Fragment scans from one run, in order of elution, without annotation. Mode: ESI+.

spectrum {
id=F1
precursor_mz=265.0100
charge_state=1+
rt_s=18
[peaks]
84.960 ... 146, 98.975 ... 201, 116.986 ... 115, 144.981 ... 123, 158.997 ... 228
162.992 ... 137, 177.007 ... 141, 200.973 ... 134, 218.984 ... 999, 219.985 ... 123
}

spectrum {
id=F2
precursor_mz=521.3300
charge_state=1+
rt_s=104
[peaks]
84.081 ... 49, 102.091 ... 813, 123.117 ... 71, 128.107 ... 28, 184.170 ... 57
302.195 ... 89, 441.336 ... 28, 485.358 ... 999, 486.363 ... 113
}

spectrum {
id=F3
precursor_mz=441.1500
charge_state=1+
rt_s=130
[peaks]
70.066 ... 25, 102.091 ... 299, 140.107 ... 89, 160.133 ... 999, 161.137 ... 48
315.124 ... 43, 316.131 ... 343, 317.135 ... 25, 396.088 ... 505, 397.093 ... 44
}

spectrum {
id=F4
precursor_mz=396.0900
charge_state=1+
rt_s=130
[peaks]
60.081 ... 45, 100.112 ... 38, 160.133 ... 999, 161.137 ... 52, 315.123 ... 65
316.131 ... 148, 396.088 ... 236
}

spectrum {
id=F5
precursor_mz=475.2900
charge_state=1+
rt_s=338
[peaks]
57.070 ... 107, 86.936 ... 50, 105.077 ... 54, 167.135 ... 59, 251.046 ... 824
307.109 ... 632, 363.172 ... 999, 419.228 ... 71
}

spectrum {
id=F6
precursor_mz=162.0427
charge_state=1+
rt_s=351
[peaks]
98.000 ... 21, 121.016 ... 814, 122.000 ... 19, 122.072 ... 21, 122.084 ... 20
139.027 ... 827, 162.043 ... 999
}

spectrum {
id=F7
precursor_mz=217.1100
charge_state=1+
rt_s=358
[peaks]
51.994 ... 46, 131.161 ... 47, 153.936 ... 79, 175.098 ... 88, 175.124 ... 44
176.083 ... 73, 176.118 ... 65, 217.106 ... 999
}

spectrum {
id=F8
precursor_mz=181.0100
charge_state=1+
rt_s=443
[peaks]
57.935 ... 36, 98.961 ... 89, 116.972 ... 999, 138.102 ... 49, 139.098 ... 61
139.988 ... 563, 140.082 ... 32, 140.996 ... 70, 148.962 ... 31, 164.082 ... 66
}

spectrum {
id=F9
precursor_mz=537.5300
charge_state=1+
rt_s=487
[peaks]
281.295 ... 339, 282.279 ... 999, 283.283 ... 73, 299.306 ... 246, 406.261 ... 22
537.533 ... 37
}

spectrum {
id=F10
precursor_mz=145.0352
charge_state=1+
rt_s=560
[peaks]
56.965 ... 34, 84.960 ... 999, 85.029 ... 28, 97.008 ... 52, 99.044 ... 44
102.970 ... 241, 120.981 ... 124, 121.966 ... 118, 122.019 ... 649, 126.972 ... 24
}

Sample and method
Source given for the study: environmental samples
Mass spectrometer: Q Exactive
Preparation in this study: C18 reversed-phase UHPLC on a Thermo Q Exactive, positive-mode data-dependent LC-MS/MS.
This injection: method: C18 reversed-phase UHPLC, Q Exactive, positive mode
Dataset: EMP 500 Metabolomics
Tags: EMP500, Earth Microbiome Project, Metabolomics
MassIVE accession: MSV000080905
